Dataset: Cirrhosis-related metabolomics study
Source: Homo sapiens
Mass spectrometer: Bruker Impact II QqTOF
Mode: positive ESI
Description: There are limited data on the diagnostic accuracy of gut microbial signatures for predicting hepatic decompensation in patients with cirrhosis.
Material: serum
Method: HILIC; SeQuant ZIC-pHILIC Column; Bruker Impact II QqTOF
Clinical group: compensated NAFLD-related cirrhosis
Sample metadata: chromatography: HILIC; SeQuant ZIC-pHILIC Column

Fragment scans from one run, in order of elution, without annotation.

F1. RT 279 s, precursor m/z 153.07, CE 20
m/e	RelativeIntensity (%)
70.07	6
80.05	9
82.07	11
92.05	50
95.02	7
100.08	15
108.05	38
109.08	42
110.07	15
128.08	23
136.04	98
137.05	9
153.07	100

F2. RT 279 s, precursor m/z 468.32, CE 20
m/e	RelativeIntensity (%)
104.11	48
184.08	90
468.32	100

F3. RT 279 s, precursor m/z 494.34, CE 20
m/e	RelativeIntensity (%)
86.10	4
104.11	67
105.11	3
125.00	1
184.08	100
185.08	4
258.12	2
313.28	2
478.34	6
479.34	2
494.33	5

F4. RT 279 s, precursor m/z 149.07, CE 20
m/e	RelativeIntensity (%)
86.06	100

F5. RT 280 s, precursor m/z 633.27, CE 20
m/e	RelativeIntensity (%)
89.06	23
299.15	23
520.35	20
633.26	100

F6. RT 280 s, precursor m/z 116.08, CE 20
m/e	RelativeIntensity (%)
70.07	88
71.05	76
72.08	100

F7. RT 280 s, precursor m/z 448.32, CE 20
m/e	RelativeIntensity (%)
412.29	84
414.31	97
448.31	100

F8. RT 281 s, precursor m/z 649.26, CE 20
m/e	RelativeIntensity (%)
89.06	98
103.08	85
133.09	82
184.08	100
299.15	78
649.26	91

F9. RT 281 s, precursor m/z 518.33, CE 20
m/e	RelativeIntensity (%)
86.10	5
104.11	83
105.11	4
184.08	100
185.08	5
258.12	2
337.28	2
502.34	8
503.34	1
504.35	1
518.33	4

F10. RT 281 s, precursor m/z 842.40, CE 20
m/e	RelativeIntensity (%)
89.06	84
103.08	60
133.09	100
496.35	56

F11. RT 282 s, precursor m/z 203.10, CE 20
m/e	RelativeIntensity (%)
79.06	65
85.03	87
93.08	50
107.05	100
121.07	83
139.08	59
149.07	65

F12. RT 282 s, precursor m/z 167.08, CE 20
m/e	RelativeIntensity (%)
93.07	100

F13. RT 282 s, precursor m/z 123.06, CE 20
m/e	RelativeIntensity (%)
78.04	10
80.05	59
96.05	11
123.06	100

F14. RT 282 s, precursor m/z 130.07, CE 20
m/e	RelativeIntensity (%)
86.10	46
103.06	26
130.07	100

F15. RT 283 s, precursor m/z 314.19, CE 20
m/e	RelativeIntensity (%)
87.05	38
89.06	53
91.06	32
103.04	100
114.07	69
297.16	60

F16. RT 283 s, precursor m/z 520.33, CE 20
m/e	RelativeIntensity (%)
86.10	4
104.11	73
105.11	3
184.08	100
185.08	5
258.12	2
502.34	4
503.34	2
504.35	2
518.33	2
520.35	85

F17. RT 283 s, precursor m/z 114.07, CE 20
m/e	RelativeIntensity (%)
70.07	50
71.05	100
114.07	51

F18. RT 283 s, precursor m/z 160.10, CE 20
m/e	RelativeIntensity (%)
86.06	100
100.08	25

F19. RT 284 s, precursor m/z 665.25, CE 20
m/e	RelativeIntensity (%)
89.06	74
133.09	100
191.13	44
665.26	60

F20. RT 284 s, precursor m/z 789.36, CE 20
m/e	RelativeIntensity (%)
89.06	100
101.10	35
103.08	57
133.09	73
147.11	59
177.12	32
184.08	57
191.13	33
786.61	78
787.62	54

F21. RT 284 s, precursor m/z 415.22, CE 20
m/e	RelativeIntensity (%)
119.09	100

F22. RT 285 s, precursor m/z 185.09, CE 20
m/e	RelativeIntensity (%)
79.06	49
85.03	53
91.06	27
93.07	45
107.05	46
121.07	100
139.08	34
148.04	19
149.07	52

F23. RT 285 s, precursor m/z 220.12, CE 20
m/e	RelativeIntensity (%)
79.06	30
83.05	6
85.03	69
93.07	36
103.04	6
107.05	46
111.09	9
121.07	100
122.07	7
125.06	9
139.08	36
149.07	74
150.07	8
167.08	59
168.08	8
185.09	94
186.09	9
203.10	22

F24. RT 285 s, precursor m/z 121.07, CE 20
m/e	RelativeIntensity (%)
78.04	23
80.05	100
96.05	26

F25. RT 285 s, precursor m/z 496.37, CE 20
m/e	RelativeIntensity (%)
86.10	4
104.11	68
105.12	3
125.00	1
184.08	100
185.08	6
258.12	2
313.28	2
478.34	6
479.34	2
494.33	4
496.35	100

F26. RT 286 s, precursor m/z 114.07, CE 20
m/e	RelativeIntensity (%)
71.05	100
114.07	82

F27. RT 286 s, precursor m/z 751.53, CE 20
m/e	RelativeIntensity (%)
87.05	38
89.06	83
103.08	62
117.10	26
129.10	21
133.09	100
147.11	25
177.12	24
191.13	37

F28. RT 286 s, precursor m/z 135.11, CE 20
m/e	RelativeIntensity (%)
92.05	61
106.07	100

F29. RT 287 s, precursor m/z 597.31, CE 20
m/e	RelativeIntensity (%)
155.02	27
299.15	22
337.28	100
338.28	23
339.30	71
341.31	24
579.30	21
581.31	26

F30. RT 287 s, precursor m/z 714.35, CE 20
m/e	RelativeIntensity (%)
87.05	20
89.06	100
101.10	19
103.08	24
133.09	56
147.11	32
177.12	37
191.13	26

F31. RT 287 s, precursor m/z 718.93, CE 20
m/e	RelativeIntensity (%)
89.06	100
101.06	23
103.08	50
133.09	55
147.11	33
177.12	34
191.13	25

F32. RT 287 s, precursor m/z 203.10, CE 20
m/e	RelativeIntensity (%)
79.06	57
85.03	90
93.07	53
107.05	36
121.07	100
139.08	36
149.07	67

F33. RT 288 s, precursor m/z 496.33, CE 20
m/e	RelativeIntensity (%)
86.10	3
104.11	66
105.12	4
125.01	1
184.08	100
185.08	6
258.12	2
313.28	2
478.34	6
479.34	2
494.33	4
496.35	98

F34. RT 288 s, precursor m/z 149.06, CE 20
m/e	RelativeIntensity (%)
86.06	100

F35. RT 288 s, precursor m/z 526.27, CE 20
m/e	RelativeIntensity (%)
86.10	2
104.11	38
105.12	3
184.08	49
185.08	4
258.12	1
287.21	5
414.30	1
463.24	9
464.24	3
506.37	4
507.37	1
523.37	7
524.38	100
526.27	1
526.38	5

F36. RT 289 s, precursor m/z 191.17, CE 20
m/e	RelativeIntensity (%)
95.09	78
130.07	100

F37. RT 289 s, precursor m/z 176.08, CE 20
m/e	RelativeIntensity (%)
130.07	100

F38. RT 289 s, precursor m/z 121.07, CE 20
m/e	RelativeIntensity (%)
78.04	34
80.05	100

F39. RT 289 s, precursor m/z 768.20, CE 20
m/e	RelativeIntensity (%)
89.06	100
101.10	31
103.08	57
133.09	94
147.11	27
177.12	31

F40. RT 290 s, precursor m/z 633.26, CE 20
m/e	RelativeIntensity (%)
299.15	15
429.17	8
633.26	100

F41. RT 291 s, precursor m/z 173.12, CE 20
m/e	RelativeIntensity (%)
130.07	100

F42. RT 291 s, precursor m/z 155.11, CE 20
m/e	RelativeIntensity (%)
80.05	12
82.07	11
92.05	30
108.05	29
109.08	9
110.06	16
126.06	11
128.08	13
136.04	57
137.05	9
153.07	100

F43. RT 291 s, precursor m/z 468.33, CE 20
m/e	RelativeIntensity (%)
104.11	41
184.08	70
450.30	9
468.32	100

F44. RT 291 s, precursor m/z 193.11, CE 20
m/e	RelativeIntensity (%)
95.09	90
130.07	100

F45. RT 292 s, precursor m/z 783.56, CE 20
m/e	RelativeIntensity (%)
89.06	59
101.10	15
103.08	33
133.09	47
147.11	27
177.12	16
184.08	100
191.13	22
783.58	40

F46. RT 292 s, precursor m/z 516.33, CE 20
m/e	RelativeIntensity (%)
86.10	5
93.07	3
104.11	95
109.11	3
184.08	100
258.12	3
289.26	3
502.34	13

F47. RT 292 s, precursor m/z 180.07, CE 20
m/e	RelativeIntensity (%)
105.04	100

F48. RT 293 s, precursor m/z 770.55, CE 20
m/e	RelativeIntensity (%)
87.05	20
89.06	100
101.07	22
103.08	36
117.10	20
133.09	62
147.11	42
177.12	26
191.13	36

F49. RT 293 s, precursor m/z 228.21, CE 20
m/e	RelativeIntensity (%)
67.06	100
95.09	91
109.11	89
152.08	80

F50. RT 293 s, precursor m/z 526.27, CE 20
m/e	RelativeIntensity (%)
86.10	2
104.11	38
105.11	3
184.08	47
185.08	4
205.13	1
258.12	1
287.21	8
288.21	2
341.31	1
463.24	22
464.25	5
465.25	1
506.37	4
523.37	7
524.38	100
526.28	3
526.39	6

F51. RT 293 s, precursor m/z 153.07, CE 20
m/e	RelativeIntensity (%)
80.05	8
82.07	6
92.05	35
95.02	5
108.05	26
109.08	6
110.07	18
126.06	7
136.04	60
137.05	6
153.07	100

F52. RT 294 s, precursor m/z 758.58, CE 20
m/e	RelativeIntensity (%)
87.05	7
89.06	30
101.06	6
103.08	14
117.10	8
133.09	19
147.11	15
184.08	81
191.13	6
758.58	100

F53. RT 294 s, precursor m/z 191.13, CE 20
m/e	RelativeIntensity (%)
95.09	95
119.09	47
130.07	49
137.10	100

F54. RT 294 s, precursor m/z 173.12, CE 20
m/e	RelativeIntensity (%)
130.07	100

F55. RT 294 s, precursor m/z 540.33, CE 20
m/e	RelativeIntensity (%)
104.11	76
151.04	30
184.08	100
327.24	15
329.25	25
338.35	13
345.25	16
347.27	43
540.13	20

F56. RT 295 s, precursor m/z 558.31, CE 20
m/e	RelativeIntensity (%)
347.23	100
348.23	22

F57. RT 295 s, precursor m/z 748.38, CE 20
m/e	RelativeIntensity (%)
87.05	18
89.06	100
101.06	17
103.08	35
117.10	15
133.09	42
147.11	25
159.14	15
177.12	37
191.13	21

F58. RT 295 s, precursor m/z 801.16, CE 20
m/e	RelativeIntensity (%)
87.08	28
89.06	100
101.06	29
103.08	55
133.09	53
147.11	49
191.13	30

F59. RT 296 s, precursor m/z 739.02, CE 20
m/e	RelativeIntensity (%)
87.05	34
89.06	100
103.08	36
133.09	88
147.11	30
177.12	23
191.13	31

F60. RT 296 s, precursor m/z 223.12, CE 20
m/e	RelativeIntensity (%)
94.08	32
103.04	71
108.06	35
122.07	47
150.07	100
168.08	58
186.09	80
